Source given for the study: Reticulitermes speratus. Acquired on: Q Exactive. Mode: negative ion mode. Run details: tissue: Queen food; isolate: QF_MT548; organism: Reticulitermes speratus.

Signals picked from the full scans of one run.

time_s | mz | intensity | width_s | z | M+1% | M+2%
156 | 225.8978 | 5.1e4 | 45 | - | - | -
156 | 524.9832 | 4.3e4 | 61 | - | - | -
156 | 228.9608 | 3.1e4 | 294 | - | - | -
156 | 315.8515 | 2.3e4 | 39 | - | - | -
157 | 530.0913 | 6.9e4 | 8 | - | - | -
157 | 263.8673 | 1.8e4 | 45 | - | - | -
160 | 299.9202 | 2.2e4 | 21 | - | - | -
160 | 355.8514 | 1.9e4 | 47 | - | - | -
160 | 229.9378 | 1.7e4 | 22 | - | - | -
160 | 408.8465 | 1.6e4 | 65 | - | - | -
160 | 383.8589 | 1.5e4 | 42 | - | - | -
160 | 347.8739 | 1.5e4 | 42 | - | - | -
160 | 277.9379 | 1.3e4 | 45 | - | - | -
160 | 522.7801 | 1.1e4 | 35 | - | - | -
160 | 378.9829 | 9.8e3 | 15 | - | - | -
160 | 249.1505 | 8.7e3 | 15 | - | - | -
162 | 305.8622 | 5.9e4 | 288 | - | - | -
162 | 437.8166 | 5.6e4 | 276 | - | - | -
162 | 482.7937 | 2.7e4 | 30 | - | - | -
162 | 471.8344 | 2.5e4 | 65 | - | - | -
162 | 297.8285 | 2.3e4 | 84 | - | - | -
162 | 520.7806 | 1.9e4 | 15 | - | - | -
162 | 584.7493 | 1.8e4 | 24 | - | - | -
162 | 379.9381 | 1.8e4 | 13 | - | - | -
162 | 506.7842 | 1.5e4 | 24 | - | - | -
162 | 556.7230 | 1.5e4 | 27 | - | - | -
162 | 536.8084 | 1.4e4 | 30 | - | - | -
162 | 248.9227 | 1.3e4 | 30 | - | - | -
162 | 504.7651 | 1.1e4 | 17 | - | - | -
162 | 323.9116 | 1.1e4 | 29 | - | - | -
162 | 234.9134 | 1.1e4 | 65 | - | - | -
162 | 276.8979 | 1.0e4 | 10 | - | - | -
162 | 350.8695 | 9.9e3 | 80 | - | - | -
162 | 258.9602 | 9.4e3 | 31 | - | - | -
162 | 267.9114 | 8.6e3 | 17 | - | - | -
164 | 257.9145 | 2.7e4 | 505 | - | - | -
164 | 333.8965 | 2.0e4 | 13 | - | - | -
164 | 296.9146 | 1.9e4 | 143 | - | - | -
164 | 344.8170 | 1.4e4 | 28 | - | - | -
164 | 396.8400 | 1.3e4 | 43 | - | - | -
164 | 488.8309 | 1.2e4 | 20 | - | - | -
164 | 299.8274 | 9.9e3 | 30 | - | - | -
164 | 342.8168 | 9.5e3 | 66 | - | - | -
166 | 554.7794 | 1.7e4 | 20 | - | - | -
166 | 538.8047 | 1.6e4 | 35 | - | - | -
166 | 400.8359 | 1.3e4 | 28 | - | - | -
166 | 469.7987 | 1.2e4 | 83 | - | - | -
166 | 475.9896 | 1.2e4 | 57 | - | - | -
166 | 464.8246 | 1.2e4 | 17 | - | - | -
166 | 237.9253 | 1.0e4 | 85 | - | - | -
166 | 535.7587 | 1.0e4 | 26 | - | - | -
166 | 316.8596 | 9.6e3 | 35 | - | - | -
166 | 480.7801 | 9.0e3 | 22 | - | - | -
168 | 446.9909 | 3.1e4 | 1042 | - | - | -
168 | 379.8793 | 1.5e4 | 48 | - | - | -
168 | 460.7856 | 1.3e4 | 22 | - | - | -
168 | 313.8508 | 1.3e4 | 68 | - | - | -
168 | 311.8621 | 9.9e3 | 26 | - | - | -
168 | 508.7818 | 9.1e3 | 15 | - | - | -
170 | 496.7925 | 7.4e4 | 21 | - | - | -
170 | 395.7828 | 7.0e4 | 9 | - | - | -
170 | 340.8567 | 6.8e4 | 70 | - | - | -
170 | 455.8049 | 5.5e4 | 9 | - | - | -
170 | 353.8572 | 5.0e4 | 21 | - | - | -
170 | 527.8105 | 4.4e4 | 15 | - | - | -
170 | 494.7927 | 3.6e4 | 31 | - | - | -
170 | 615.7166 | 3.4e4 | 13 | - | - | -
170 | 391.8729 | 3.2e4 | 9 | - | - | -
170 | 613.7201 | 2.9e4 | 16 | - | - | -
170 | 525.8119 | 2.8e4 | 13 | - | - | -
170 | 308.8584 | 2.3e4 | 102 | - | - | -
170 | 441.8114 | 2.1e4 | 30 | - | - | -
170 | 611.7218 | 1.9e4 | 23 | - | - | -
170 | 326.8316 | 1.6e4 | 28 | - | - | -
170 | 381.8590 | 1.3e4 | 27 | - | - | -
170 | 418.8478 | 1.3e4 | 12 | - | - | -
170 | 519.7827 | 1.3e4 | 26 | - | - | -
170 | 426.8359 | 1.2e4 | 57 | - | - | -
170 | 251.1492 | 1.2e4 | 42 | - | - | -
170 | 550.7596 | 1.0e4 | 31 | - | - | -
170 | 352.8713 | 9.1e3 | 18 | - | - | -
170 | 373.8502 | 8.4e3 | 61 | - | - | -
170 | 277.0129 | 8.2e3 | 9 | - | - | -
173 | 270.9722 | 3.4e4 | 126 | - | - | -
173 | 309.1724 | 2.5e4 | 9 | - | - | -
173 | 308.8656 | 2.4e4 | 33 | - | - | -
173 | 298.9150 | 1.9e4 | 40 | - | - | -
173 | 328.8869 | 1.7e4 | 25 | - | - | -
173 | 583.7491 | 1.5e4 | 30 | - | - | -
173 | 398.8406 | 1.4e4 | 43 | - | - | -
173 | 337.8900 | 1.2e4 | 30 | - | - | -
173 | 364.8767 | 1.2e4 | 33 | - | - | -
173 | 328.8444 | 8.7e3 | 75 | - | - | -
173 | 330.8287 | 8.3e3 | 33 | - | - | -
175 | 383.9844 | 5.4e4 | 11 | - | - | -
175 | 539.7515 | 3.1e4 | 30 | - | - | -
175 | 304.9091 | 2.1e4 | 47 | - | - | -
175 | 525.7746 | 2.0e4 | 32 | - | - | -
175 | 306.9101 | 2.0e4 | 146 | - | - | -
175 | 283.1118 | 1.6e4 | 9 | - | - | -
